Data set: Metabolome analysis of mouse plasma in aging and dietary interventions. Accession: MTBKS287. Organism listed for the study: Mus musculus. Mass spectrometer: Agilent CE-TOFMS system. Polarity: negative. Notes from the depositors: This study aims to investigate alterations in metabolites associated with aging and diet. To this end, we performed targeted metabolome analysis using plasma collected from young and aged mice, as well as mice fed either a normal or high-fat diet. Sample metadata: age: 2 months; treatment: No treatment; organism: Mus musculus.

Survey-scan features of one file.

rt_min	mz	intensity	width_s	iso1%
1.80	120.172	7.5e3	7	-
1.80	60.745	3.1e3	5	-
1.80	106.025	2.3e3	23	-
1.81	120.535	3.9e3	5	-
1.83	121.791	1.5e3	7	-
1.84	60.735	3.2e3	5	-
1.84	92.369	2.9e3	15	-
1.84	121.662	1.5e3	5	-
1.84	92.749	1.3e3	6	-
1.85	60.559	3.8e3	12	-
1.85	94.996	1.4e3	5	-
1.86	60.301	5.4e3	15	-
1.86	94.017	4.9e3	79	-
1.86	121.245	2.2e3	5	-
1.87	60.509	4.0e3	7	-
1.88	59.891	8.1e3	4	-
1.88	124.039	3.4e3	8	-
1.88	106.021	2.1e3	8	-
1.88	121.367	1.9e3	6	-
1.88	118.653	1.6e3	8	-
1.88	62.094	1.4e3	4	-
1.90	61.167	2.4e3	7	-
1.90	61.308	2.0e3	5	-
1.91	61.326	2.1e3	3	-
1.92	61.117	2.7e3	5	-
1.92	118.704	1.8e3	5	-
1.94	77.996	4.6e3	57	-
1.94	58.802	4.2e3	10	-
1.94	92.313	3.8e3	15	-
1.94	61.299	2.3e3	9	-
1.94	89.025	1.5e3	21	-
1.94	66.000	1.5e3	10	-
1.95	92.190	4.7e3	5	-
1.95	58.941	4.4e3	4	-
1.95	118.926	1.9e3	6	-
1.96	60.373	4.7e3	7	-
1.96	58.695	4.1e3	6	-
1.97	58.753	4.3e3	5	-
1.98	60.410	4.6e3	7	-
1.98	121.971	1.3e3	6	-
